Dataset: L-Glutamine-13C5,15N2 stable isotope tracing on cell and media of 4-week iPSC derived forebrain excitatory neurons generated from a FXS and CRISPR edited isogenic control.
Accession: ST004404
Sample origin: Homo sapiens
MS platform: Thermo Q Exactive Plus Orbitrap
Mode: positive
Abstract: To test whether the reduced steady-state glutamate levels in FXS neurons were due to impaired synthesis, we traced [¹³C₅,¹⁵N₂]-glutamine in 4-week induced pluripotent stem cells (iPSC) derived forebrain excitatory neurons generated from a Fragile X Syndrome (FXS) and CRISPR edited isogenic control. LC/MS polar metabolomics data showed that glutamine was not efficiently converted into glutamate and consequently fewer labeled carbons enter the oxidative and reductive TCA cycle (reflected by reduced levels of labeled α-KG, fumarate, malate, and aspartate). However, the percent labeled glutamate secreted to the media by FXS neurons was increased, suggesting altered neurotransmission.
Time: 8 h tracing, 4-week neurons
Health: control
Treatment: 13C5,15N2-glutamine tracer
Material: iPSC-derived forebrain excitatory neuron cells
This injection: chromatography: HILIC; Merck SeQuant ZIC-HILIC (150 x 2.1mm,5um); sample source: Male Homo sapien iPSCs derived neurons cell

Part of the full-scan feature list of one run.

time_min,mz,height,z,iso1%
8.49,74.097,7.3e6,-,-
8.49,72.081,2.7e6,-,-
8.49,178.059,2.2e6,-,-
8.52,104.071,9.3e5,-,-
8.54,118.061,3.1e6,-,-
8.57,171.149,3.1e6,-,-
8.59,156.077,4.8e7,-,-
8.59,110.072,1.3e7,-,-
8.59,234.077,4.3e6,1,8
8.59,83.061,1.6e6,1,5
8.61,106.050,3.9e6,1,3
8.61,150.014,1.1e6,-,-
8.64,250.051,1.6e6,-,-
8.66,116.071,3.2e6,-,-
8.66,118.087,1.5e6,-,-
8.69,136.064,3.2e6,-,-
8.71,184.074,5.2e6,1,5
8.73,220.082,1.1e6,1,9
8.78,471.219,4.7e6,1,19
8.78,493.201,3.2e6,1,20
8.83,74.097,7.4e6,-,-
8.90,100.113,9.4e5,-,-
9.07,74.097,7.0e6,-,-
9.09,123.041,1.6e6,-,-
9.17,88.076,4.5e6,-,-
9.17,131.118,3.2e6,-,-
9.17,111.092,1.9e6,-,-
9.29,241.031,8.4e5,1,6
9.41,309.166,1.7e7,1,13
9.41,331.147,1.5e7,1,14
9.41,291.155,5.1e6,1,12
9.41,347.121,2.6e6,1,13
9.41,211.105,1.0e6,1,11
9.43,74.097,7.2e6,-,-
9.43,86.097,1.2e6,-,-
9.48,104.107,5.5e6,-,-
9.50,156.077,6.8e6,-,-
9.55,132.102,2.2e6,-,-
9.55,110.072,2.0e6,-,-
9.57,104.107,5.1e7,1,5
9.60,171.149,3.4e6,-,-
9.65,403.084,8.8e5,1,14
9.69,105.111,5.1e6,1,3
9.69,131.118,3.0e6,-,-
9.69,110.072,1.7e6,-,-
9.69,130.159,1.2e6,-,-
9.72,128.954,1.0e6,-,-
9.81,88.076,4.5e6,-,-
9.81,113.108,3.3e6,-,-
9.81,100.113,9.2e5,-,-
9.84,74.097,8.1e6,-,-
9.84,74.061,1.2e6,-,-
9.84,90.092,8.6e5,1,7
9.86,114.092,1.6e6,-,-
9.89,144.048,3.1e6,1,8
9.89,359.153,2.4e6,1,13
9.89,267.107,1.1e6,-,-
9.91,337.172,1.9e8,1,13
9.91,72.081,2.0e6,-,-
9.91,217.130,1.9e6,-,-
9.91,293.182,1.2e6,1,13
9.91,548.260,8.7e5,1,18
9.91,441.145,7.8e5,-,-
9.96,265.112,2.5e7,1,13
9.96,88.076,4.8e6,-,-
9.96,116.071,3.3e6,-,-
9.96,173.140,1.3e6,1,7
9.96,86.097,1.3e6,-,-
9.96,83.061,8.1e5,-,-
9.98,122.072,8.2e6,1,7
9.98,175.119,5.9e6,1,6
9.98,471.218,5.6e6,1,20
9.98,156.077,2.0e6,-,-
9.98,84.081,1.2e6,1,8
10.01,309.166,4.3e7,1,14
10.01,291.155,9.7e6,1,14
10.01,493.201,1.3e6,1,18
10.01,273.144,1.0e6,1,10
10.01,295.150,8.3e5,1,20
10.03,74.097,8.3e6,-,-
10.03,331.148,6.2e6,1,13
10.03,144.048,3.5e6,-,-
10.03,147.113,1.9e6,-,-
10.03,520.254,9.3e5,1,20
10.03,128.071,8.6e5,1,12
10.10,156.077,2.8e6,-,-
10.10,130.159,1.3e6,-,-
10.17,123.041,1.6e6,-,-
10.22,114.092,9.8e5,-,-
10.25,442.147,8.9e5,1,20
10.27,88.076,4.5e6,-,-
10.29,413.213,9.5e6,1,17
10.29,118.087,1.1e6,-,-
10.32,123.041,1.7e6,1,15
10.34,130.159,1.2e6,-,-
10.34,112.087,8.9e5,-,-
10.37,74.097,7.5e6,-,-
10.39,128.954,1.1e6,-,-
10.42,111.092,1.9e6,-,-
10.44,88.076,4.5e6,-,-
10.46,74.097,7.0e6,-,-
10.56,156.077,3.0e6,-,-
10.58,118.087,1.2e6,-,-
10.58,110.072,1.0e6,-,-
10.58,74.061,9.4e5,-,-
10.61,130.159,1.2e6,-,-
10.68,88.076,4.4e6,-,-
10.80,74.097,7.9e6,-,-
10.80,116.071,2.8e6,-,-
10.80,123.056,2.1e6,-,-
10.83,88.076,4.3e6,-,-
10.85,267.174,8.9e5,-,-
10.90,171.149,3.3e6,-,-
10.90,116.071,2.8e6,-,-
10.92,88.076,4.6e6,-,-
10.92,100.113,1.0e6,-,-
10.95,74.097,7.9e6,-,-
10.95,309.166,6.0e6,1,12
10.97,413.213,1.0e6,1,20
11.02,331.148,9.4e5,1,12
11.04,130.159,1.3e6,-,-
11.04,118.087,1.1e6,-,-
11.07,100.113,9.8e5,-,-
11.12,74.097,7.8e6,-,-
11.16,116.071,2.7e6,-,-
11.29,130.159,1.3e6,-,-
11.31,88.076,4.4e6,-,-
11.33,74.097,8.6e6,-,-
11.33,100.113,1.0e6,-,-
11.33,87.092,7.9e5,-,-
11.36,171.149,3.4e6,-,-
11.43,116.071,2.9e6,-,-
11.55,74.097,9.0e6,-,-
11.55,171.149,3.5e6,-,-
11.55,116.071,2.9e6,-,-
11.60,123.056,2.0e6,-,-
11.72,74.097,8.4e6,-,-
11.77,88.076,4.5e6,-,-
11.82,123.056,2.1e6,-,-
11.84,130.159,1.3e6,-,-
11.91,74.097,1.0e7,-,-
11.91,113.108,4.1e6,-,-
11.91,100.113,1.2e6,-,-
11.91,90.092,9.8e5,-,-
11.91,87.092,9.1e5,-,-
11.94,128.954,1.3e6,-,-
11.96,164.067,1.2e6,-,-
11.99,137.071,2.5e6,-,-
11.99,123.041,1.8e6,-,-
11.99,139.123,7.8e5,-,-
12.01,171.149,3.8e6,-,-
12.03,114.092,1.3e6,-,-
12.03,87.092,8.8e5,1,5
12.06,74.097,9.1e6,-,-
12.15,137.071,6.6e6,1,7
12.15,72.081,2.6e6,-,-
12.15,111.092,2.3e6,-,-
12.15,114.092,2.2e6,-,-
12.15,130.159,1.5e6,-,-
12.15,118.087,9.2e5,-,-
12.18,123.041,1.8e6,-,-
12.23,233.150,5.2e6,1,12
12.23,215.139,1.0e6,1,13
12.25,123.056,2.3e6,-,-
12.25,234.134,1.7e6,1,11
12.27,87.092,9.1e5,-,-
12.30,251.160,6.9e7,1,11
12.30,88.076,5.5e6,-,-
12.30,72.081,2.6e6,-,-
12.30,114.092,2.1e6,-,-
12.30,273.142,2.0e6,-,-
12.32,198.113,9.4e5,1,13
12.39,147.113,7.1e6,-,-
12.39,130.086,4.0e6,-,-
12.47,462.248,1.6e6,1,18
12.49,100.113,1.1e6,-,-
12.54,84.081,8.7e6,1,6
12.54,191.077,2.2e6,1,6
12.56,191.103,1.5e6,1,9
12.59,147.113,3.3e7,1,7
12.59,130.086,2.0e7,1,7
12.59,413.213,3.1e6,1,17
12.59,111.092,2.2e6,-,-
12.61,74.097,1.1e7,-,-
12.61,358.200,1.1e6,1,14
12.61,139.123,8.3e5,-,-
12.63,129.102,1.6e6,1,5
12.63,128.071,9.6e5,1,8
12.68,84.081,8.2e6,-,-
12.68,116.071,2.7e6,-,-
12.78,87.092,8.5e5,-,-
12.83,118.087,9.6e5,-,-
12.85,128.954,8.6e5,-,-
12.90,111.092,1.9e6,-,-
12.90,100.113,1.1e6,-,-
12.90,74.061,8.4e5,-,-
12.92,123.056,2.4e6,-,-
13.07,181.139,1.8e6,-,-
13.07,219.109,1.2e6,-,-
13.07,74.061,9.0e5,-,-
13.09,175.119,9.9e7,1,6
13.09,88.076,5.9e6,-,-
13.09,116.071,3.7e6,-,-
13.09,197.101,2.6e6,1,7
13.09,386.207,1.4e6,1,18
13.09,176.116,1.4e6,-,-
13.09,219.083,1.1e6,1,9
13.09,90.092,1.1e6,-,-
13.09,118.087,9.8e5,-,-
13.11,130.098,9.5e5,-,-
13.16,158.093,9.9e5,-,-
13.21,74.097,9.0e6,-,-
13.26,123.056,2.4e6,-,-
13.33,74.097,1.1e7,-,-
13.33,131.118,3.3e6,-,-
13.33,130.159,1.6e6,-,-
13.33,115.123,1.3e6,-,-
13.33,100.113,1.2e6,-,-
13.40,74.097,9.0e6,-,-
13.47,123.041,1.8e6,-,-
13.59,130.159,1.5e6,-,-
13.62,74.097,9.7e6,-,-
13.69,130.159,1.4e6,-,-
13.84,88.076,5.6e6,-,-
13.84,128.954,1.5e6,-,-
13.84,114.092,1.4e6,-,-
14.03,74.097,9.5e6,-,-
14.03,123.041,1.8e6,-,-
14.15,123.056,2.7e6,-,-
14.34,74.097,1.1e7,-,-
14.34,88.076,5.7e6,-,-
14.34,123.041,1.8e6,-,-
14.37,72.081,3.0e6,-,-
14.37,123.056,2.9e6,-,-
14.41,74.097,1.2e7,-,-
14.46,88.076,5.7e6,-,-
14.53,111.092,2.3e6,-,-
14.56,130.159,1.5e6,-,-
14.65,123.041,1.8e6,-,-
14.68,114.092,1.4e6,-,-
14.73,127.087,8.0e5,-,-
14.78,123.056,3.0e6,-,-
14.78,130.159,1.6e6,-,-
14.80,74.097,1.1e7,-,-
14.87,74.097,1.1e7,-,-
14.90,88.076,6.3e6,-,-
14.90,113.108,4.3e6,-,-
14.90,139.123,8.1e5,-,-
14.99,131.118,3.5e6,-,-
14.99,130.159,1.7e6,-,-
15.02,74.097,1.2e7,-,-
15.02,88.076,6.3e6,-,-
15.09,74.097,1.2e7,-,-
15.16,123.056,2.9e6,-,-
15.47,131.118,2.9e6,-,-
15.52,114.092,1.4e6,-,-
15.57,123.056,3.0e6,-,-
15.62,139.123,8.9e5,-,-
15.64,88.076,5.9e6,-,-
15.64,72.081,3.6e6,-,-
15.64,114.092,1.4e6,-,-
15.86,88.076,6.3e6,-,-
15.86,127.087,9.6e5,-,-
15.88,131.118,4.3e6,-,-
15.91,88.076,5.8e6,-,-
15.93,130.159,1.6e6,-,-
15.98,74.097,1.2e7,-,-
15.98,114.092,1.4e6,-,-
16.00,72.081,3.8e6,-,-
16.00,128.954,3.4e6,-,-
16.05,88.076,5.8e6,-,-
16.24,131.118,6.0e6,-,-
16.27,88.076,6.6e6,-,-
16.27,114.092,1.6e6,-,-
16.29,74.097,1.4e7,-,-
16.31,113.108,4.5e6,-,-
16.36,128.954,4.4e6,-,-
16.36,123.056,3.3e6,-,-
